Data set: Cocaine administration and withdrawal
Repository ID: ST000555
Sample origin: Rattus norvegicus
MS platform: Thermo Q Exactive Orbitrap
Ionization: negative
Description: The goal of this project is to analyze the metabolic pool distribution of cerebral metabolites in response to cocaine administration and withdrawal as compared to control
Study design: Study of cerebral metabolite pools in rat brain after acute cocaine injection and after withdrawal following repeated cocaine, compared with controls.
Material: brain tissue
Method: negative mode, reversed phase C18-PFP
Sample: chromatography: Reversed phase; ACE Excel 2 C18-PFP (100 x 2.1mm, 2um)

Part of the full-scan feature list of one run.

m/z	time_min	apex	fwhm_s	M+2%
897.1	3.46	1.7e4	3	-
948.9	3.46	1.1e4	1	-
993.7	3.46	9.7e3	2	-
381.3	3.46	8.6e3	2	-
943.7	3.46	8.2e3	2	-
939.0	3.46	6.9e3	2	-
809.6	3.46	6.5e3	2	-
873.7	3.46	6.1e3	2	-
862.2	3.46	6.1e3	3	-
850.6	3.47	3.8e4	2	-
925.3	3.47	3.4e4	2	-
978.8	3.47	3.1e4	2	-
824.7	3.47	2.9e4	4	-
906.2	3.47	2.0e4	3	21
851.1	3.47	1.8e4	3	-
990.3	3.47	1.5e4	2	-
947.7	3.47	1.0e4	3	-
967.4	3.47	1.0e4	7	-
861.7	3.47	8.9e3	2	-
966.5	3.47	8.1e3	3	-
917.1	3.47	7.0e3	4	-
961.8	3.47	5.8e3	5	-
825.1	3.48	2.3e4	3	-
792.6	3.48	8.6e3	4	-
611.2	3.48	8.4e3	2	-
659.7	3.48	6.6e3	2	-
791.8	3.48	5.9e3	3	-
759.4	3.49	6.6e3	4	-
329.2	3.49	4.2e4	2	-
386.3	3.49	1.0e4	2	-
798.7	3.51	6.9e3	4	-
323.2	3.51	5.8e3	3	-
965.1	3.52	1.5e4	3	-
195.1	3.52	1.1e4	3	-
801.8	3.52	6.8e3	4	-
328.3	3.52	5.5e3	2	-
239.0	3.53	7.5e3	4	-
872.8	3.54	1.8e4	2	-
679.5	3.54	8.3e3	3	-
619.1	3.54	4.4e4	2	-
708.6	3.54	1.7e4	2	10
849.3	3.54	1.3e4	3	-
375.2	3.54	8.6e3	2	-
207.0	3.54	6.7e3	2	-
695.1	3.54	5.9e3	3	-
718.9	3.55	8.5e3	2	-
654.4	3.55	6.0e3	2	-
377.2	3.56	7.2e3	2	-
901.0	3.56	6.4e3	3	-
959.5	3.56	5.6e3	5	-
159.0	3.57	6.2e3	3	-
998.0	3.58	1.3e4	3	-
344.2	3.58	5.8e3	2	-
598.3	3.58	1.8e4	2	-
755.7	3.58	9.3e3	3	-
892.0	3.58	7.6e3	3	-
903.1	3.58	7.5e3	2	-
799.4	3.59	2.2e4	3	-
748.8	3.59	1.0e4	3	-
375.1	3.59	8.5e3	2	-
638.9	3.60	2.9e4	2	-
527.1	3.62	2.3e4	2	13
457.3	3.62	9.8e3	2	-
473.4	3.62	9.4e3	2	-
794.5	3.62	8.1e3	4	-
730.4	3.62	6.0e3	2	-
487.4	3.62	2.1e4	2	-
489.4	3.62	6.8e3	2	27
865.3	3.63	9.8e3	3	-
899.9	3.63	5.8e3	4	-
777.4	3.64	6.1e3	2	-
816.3	3.65	1.0e4	3	-
428.3	3.65	7.7e3	4	-
795.3	3.65	6.1e3	5	-
628.9	3.65	5.6e3	3	-
934.5	3.66	6.2e3	3	-
805.9	3.66	6.1e3	2	-
410.2	3.66	2.5e4	2	-
856.8	3.66	1.8e4	4	-
227.1	3.66	9.3e3	2	-
243.2	3.66	8.5e3	2	-
336.3	3.66	7.2e3	2	-
828.2	3.67	8.9e3	5	-
271.1	3.67	8.4e3	2	-
663.0	3.67	7.1e3	5	-
984.5	3.67	6.2e3	4	-
587.5	3.67	5.9e3	2	-
915.8	3.68	4.1e4	4	9
903.4	3.68	1.1e4	2	-
953.3	3.68	7.5e3	3	-
939.7	3.69	6.1e3	6	-
979.5	3.69	6.1e3	2	-
928.0	3.69	5.6e3	4	-
933.7	3.70	4.0e4	3	-
926.7	3.70	1.3e4	4	-
944.7	3.70	1.1e4	3	-
728.7	3.70	8.9e3	3	-
197.0	3.70	7.4e3	3	-
408.2	3.70	6.2e3	1	-
143.1	3.71	1.6e4	13	-
